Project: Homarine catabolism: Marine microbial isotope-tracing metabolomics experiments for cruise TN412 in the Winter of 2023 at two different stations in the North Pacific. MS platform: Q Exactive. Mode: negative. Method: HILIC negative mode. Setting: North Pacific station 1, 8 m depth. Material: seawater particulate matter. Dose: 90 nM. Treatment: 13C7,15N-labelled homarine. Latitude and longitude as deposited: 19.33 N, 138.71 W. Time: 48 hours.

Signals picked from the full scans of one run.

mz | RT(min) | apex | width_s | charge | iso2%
694.807 | 24.37 | 6.4e5 | 18 | - | -
682.125 | 24.37 | 5.3e5 | 25 | - | -
767.750 | 24.37 | 4.1e5 | 10 | - | -
601.806 | 24.39 | 2.4e6 | 25 | 1 | -
580.312 | 24.39 | 1.6e6 | 20 | - | -
760.753 | 24.39 | 1.3e6 | 21 | - | -
507.836 | 24.39 | 1.2e6 | 32 | 1 | -
652.817 | 24.39 | 5.2e5 | 23 | - | -
811.762 | 24.39 | 4.9e5 | 12 | - | -
773.435 | 24.39 | 4.7e5 | 16 | - | -
702.793 | 24.39 | 4.7e5 | 13 | - | -
676.113 | 24.39 | 3.1e5 | 5 | - | -
272.922 | 24.40 | 3.1e6 | 40 | - | -
80.011 | 24.40 | 1.9e6 | 41 | - | -
686.779 | 24.40 | 8.9e5 | 26 | - | -
897.706 | 24.40 | 6.1e5 | 12 | - | -
826.732 | 24.40 | 5.8e5 | 27 | - | -
825.060 | 24.40 | 4.7e5 | 14 | - | -
315.402 | 24.40 | 4.6e5 | 31 | - | -
752.765 | 24.40 | 3.9e5 | 4 | - | -
168.972 | 24.40 | 3.1e5 | 18 | - | -
106.040 | 24.41 | 4.3e6 | 23 | - | -
202.952 | 24.41 | 2.7e6 | 39 | - | -
568.834 | 24.41 | 1.4e6 | 19 | - | -
431.869 | 24.41 | 1.1e6 | 10 | - | -
296.919 | 24.41 | 1.0e6 | 22 | - | -
111.019 | 24.41 | 9.4e5 | 14 | - | -
772.747 | 24.41 | 6.9e5 | 14 | - | -
855.726 | 24.41 | 6.5e5 | 22 | - | -
468.856 | 24.41 | 6.4e5 | 17 | - | -
705.798 | 24.41 | 6.0e5 | 15 | - | -
150.962 | 24.41 | 4.1e5 | 37 | - | -
877.708 | 24.43 | 1.5e6 | 23 | - | -
655.290 | 24.43 | 7.0e5 | 25 | - | -
684.109 | 24.43 | 5.0e5 | 18 | - | -
61.996 | 24.45 | 5.1e6 | 6 | - | -
860.047 | 24.45 | 1.1e6 | 9 | - | -
813.735 | 24.45 | 8.5e5 | 18 | - | -
661.452 | 24.45 | 6.7e5 | 15 | - | -
547.829 | 24.45 | 6.6e5 | 27 | - | -
747.790 | 24.45 | 5.3e5 | 20 | - | -
738.758 | 24.46 | 6.1e6 | 24 | 1 | -
184.967 | 24.46 | 5.8e6 | 41 | - | -
838.057 | 24.46 | 1.1e6 | 19 | - | -
256.927 | 24.46 | 9.9e5 | 38 | - | -
271.938 | 24.46 | 9.9e5 | 19 | - | -
161.975 | 24.46 | 7.4e5 | 17 | - | -
440.888 | 24.46 | 6.9e5 | 7 | - | -
746.756 | 24.46 | 6.0e5 | 11 | - | -
795.416 | 24.46 | 5.4e5 | 10 | - | -
515.851 | 24.46 | 4.5e5 | 15 | - | -
462.869 | 24.46 | 4.4e5 | 26 | - | -
277.925 | 24.46 | 4.1e5 | 25 | - | -
782.077 | 24.46 | 3.7e5 | 23 | - | -
162.959 | 24.48 | 6.6e7 | 43 | - | -
824.726 | 24.48 | 1.4e7 | 27 | 1 | -
484.851 | 24.48 | 3.9e6 | 32 | - | -
802.740 | 24.48 | 2.6e6 | 21 | 1 | -
229.935 | 24.48 | 2.0e6 | 38 | - | -
686.277 | 24.48 | 1.5e6 | 24 | - | -
537.833 | 24.48 | 1.3e6 | 21 | - | -
100.001 | 24.48 | 1.0e6 | 22 | - | -
205.966 | 24.48 | 1.0e6 | 19 | - | -
420.865 | 24.48 | 8.7e5 | 30 | - | -
454.353 | 24.48 | 7.0e5 | 28 | 2 | -
84.990 | 24.48 | 6.7e5 | 29 | - | -
548.827 | 24.48 | 6.1e5 | 14 | - | -
767.748 | 24.48 | 5.8e5 | 8 | - | -
145.983 | 24.48 | 5.1e5 | 43 | - | -
833.744 | 24.48 | 4.8e5 | 19 | - | -
822.754 | 24.48 | 4.2e5 | 23 | - | -
417.895 | 24.48 | 3.9e5 | 14 | - | -
808.755 | 24.48 | 3.7e5 | 14 | - | -
648.453 | 24.48 | 3.6e5 | 13 | - | -
123.970 | 24.48 | 3.4e5 | 41 | - | -
294.904 | 24.49 | 5.2e7 | 36 | 1 | -
612.797 | 24.49 | 2.9e7 | 29 | 1 | -
100.985 | 24.49 | 2.6e7 | 36 | - | -
718.762 | 24.49 | 1.3e7 | 25 | 1 | -
559.815 | 24.49 | 1.3e7 | 25 | 1 | -
453.851 | 24.49 | 5.3e6 | 27 | 1 | -
314.900 | 24.49 | 5.0e6 | 31 | - | -
771.744 | 24.49 | 4.1e6 | 23 | - | -
844.723 | 24.49 | 2.5e6 | 22 | 1 | -
368.885 | 24.49 | 2.1e6 | 29 | - | -
560.317 | 24.49 | 2.1e6 | 20 | 2 | -
767.415 | 24.49 | 1.8e6 | 16 | - | -
633.295 | 24.49 | 1.6e6 | 21 | 2 | -
230.936 | 24.49 | 1.2e6 | 37 | - | -
749.762 | 24.49 | 1.2e6 | 15 | - | -
190.955 | 24.49 | 1.2e6 | 37 | - | -
739.260 | 24.49 | 1.2e6 | 22 | 2 | -
648.119 | 24.49 | 9.0e5 | 12 | - | -
362.892 | 24.49 | 8.5e5 | 33 | - | -
311.931 | 24.49 | 8.5e5 | 15 | - | -
727.780 | 24.49 | 6.5e5 | 21 | - | -
845.224 | 24.49 | 6.5e5 | 6 | 2 | -
183.983 | 24.49 | 5.2e5 | 23 | - | -
710.117 | 24.49 | 4.9e5 | 9 | - | -
760.095 | 24.49 | 4.4e5 | 14 | - | -
87.044 | 24.49 | 4.2e5 | 7 | - | -
646.793 | 24.49 | 3.2e5 | 6 | - | -
579.810 | 24.50 | 9.1e6 | 25 | 1 | -
632.793 | 24.50 | 8.9e6 | 25 | 1 | -
685.775 | 24.50 | 7.4e6 | 24 | - | -
654.789 | 24.50 | 3.8e6 | 22 | 1 | -
348.388 | 24.50 | 3.8e6 | 31 | - | -
696.776 | 24.50 | 2.5e6 | 23 | - | -
732.093 | 24.50 | 2.2e6 | 22 | - | -
754.083 | 24.50 | 1.8e6 | 17 | - | -
789.405 | 24.50 | 1.6e6 | 19 | - | -
389.878 | 24.50 | 1.3e6 | 24 | - | -
295.405 | 24.50 | 1.2e6 | 31 | - | -
772.245 | 24.50 | 9.5e5 | 21 | - | -
738.113 | 24.50 | 6.5e5 | 11 | - | -
754.418 | 24.50 | 6.4e5 | 21 | - | -
377.902 | 24.50 | 6.1e5 | 14 | - | -
711.435 | 24.50 | 4.1e5 | 8 | - | -
732.762 | 24.50 | 3.9e5 | 7 | - | -
817.399 | 24.50 | 3.8e5 | 18 | - | -
790.074 | 24.50 | 3.7e5 | 15 | - | -
171.960 | 24.50 | 3.7e5 | 34 | - | -
754.752 | 24.50 | 3.6e5 | 13 | - | -
400.868 | 24.52 | 9.1e7 | 32 | 1 | 1
334.897 | 24.52 | 5.5e7 | 35 | 1 | -
347.886 | 24.52 | 4.0e7 | 31 | - | -
440.861 | 24.52 | 2.5e7 | 32 | 1 | -
506.833 | 24.52 | 1.8e7 | 32 | - | -
144.975 | 24.52 | 1.6e7 | 30 | 1 | -
665.780 | 24.52 | 1.0e7 | 24 | - | -
546.826 | 24.52 | 9.3e6 | 31 | - | -
526.828 | 24.52 | 4.3e6 | 25 | 1 | -
401.370 | 24.52 | 4.0e6 | 29 | - | -
791.740 | 24.52 | 3.5e6 | 22 | 1 | -
613.299 | 24.52 | 2.7e6 | 22 | 2 | -
666.282 | 24.52 | 2.0e6 | 20 | - | -
590.815 | 24.52 | 1.6e6 | 27 | - | -
652.790 | 24.52 | 1.6e6 | 29 | - | -
707.771 | 24.52 | 1.5e6 | 25 | - | -
643.798 | 24.52 | 1.5e6 | 15 | - | -
780.760 | 24.52 | 9.1e5 | 16 | - | -
356.905 | 24.52 | 8.8e5 | 32 | - | -
246.943 | 24.52 | 7.9e5 | 27 | - | -
769.771 | 24.52 | 6.2e5 | 11 | - | -
758.783 | 24.52 | 5.2e5 | 14 | - | -
697.107 | 24.52 | 4.4e5 | 23 | 3 | -
409.868 | 24.52 | 3.9e5 | 41 | - | -
838.391 | 24.52 | 3.7e5 | 13 | - | -
626.128 | 24.52 | 3.4e5 | 10 | - | -
228.932 | 24.54 | 6.7e7 | 40 | - | -
367.882 | 24.54 | 4.1e7 | 31 | - | -
122.967 | 24.54 | 2.5e7 | 46 | - | -
268.925 | 24.54 | 1.9e7 | 38 | - | -
206.950 | 24.54 | 5.6e6 | 38 | - | -
140.977 | 24.54 | 5.1e6 | 22 | - | -
368.384 | 24.54 | 3.9e6 | 29 | - | -
683.441 | 24.54 | 2.9e6 | 20 | - | -
719.264 | 24.54 | 1.7e6 | 23 | - | -
621.816 | 24.54 | 1.3e6 | 24 | - | -
724.775 | 24.54 | 8.5e5 | 15 | - | -
825.228 | 24.54 | 8.5e5 | 22 | - | -
732.428 | 24.54 | 7.5e5 | 15 | - | -
676.113 | 24.54 | 7.2e5 | 6 | - | -
758.753 | 24.54 | 6.2e5 | 23 | - | -
165.973 | 24.54 | 6.0e5 | 23 | - | -
689.452 | 24.54 | 5.6e5 | 10 | - | -
704.108 | 24.54 | 5.4e5 | 19 | - | -
864.718 | 24.54 | 5.4e5 | 21 | - | -
548.827 | 24.54 | 5.3e5 | 5 | - | -
189.942 | 24.55 | 7.8e5 | 39 | - | -
719.097 | 24.55 | 6.9e5 | 23 | - | -
792.244 | 24.55 | 6.8e5 | 14 | 2 | -
866.717 | 24.55 | 6.4e5 | 17 | - | -
473.860 | 24.55 | 5.1e5 | 16 | - | -
139.050 | 24.58 | 3.7e5 | 5 | - | -
62.996 | 24.67 | 4.5e6 | 30 | - | -
336.889 | 24.69 | 3.1e5 | 10 | - | -
246.930 | 24.73 | 3.2e5 | 21 | - | -
76.987 | 24.75 | 1.7e6 | 3 | - | -
122.035 | 24.76 | 2.4e6 | 20 | - | -
119.024 | 24.76 | 7.6e5 | 13 | - | -
82.040 | 24.76 | 3.9e5 | 15 | - | -
67.029 | 24.76 | 3.6e5 | 16 | - | -
106.040 | 24.78 | 5.1e6 | 16 | - | -
134.035 | 24.78 | 1.4e6 | 15 | - | -
145.051 | 24.78 | 6.0e5 | 19 | - | -
72.992 | 24.78 | 6.0e5 | 15 | - | -
123.019 | 24.78 | 5.9e5 | 5 | - | -
94.029 | 24.78 | 5.2e5 | 15 | - | -
61.001 | 24.78 | 3.8e5 | 8 | - | -
116.024 | 24.78 | 3.5e5 | 18 | - | -
83.024 | 24.80 | 7.3e6 | 16 | - | -
68.013 | 24.80 | 6.1e6 | 11 | 1 | -
109.040 | 24.80 | 5.4e6 | 20 | - | -
98.024 | 24.80 | 2.4e6 | 15 | - | -
107.024 | 24.80 | 1.7e6 | 15 | - | -
95.024 | 24.80 | 1.7e6 | 15 | - | -
86.024 | 24.80 | 1.5e6 | 21 | - | -
125.035 | 24.80 | 1.4e6 | 9 | - | -
82.029 | 24.80 | 1.4e6 | 7 | - | -
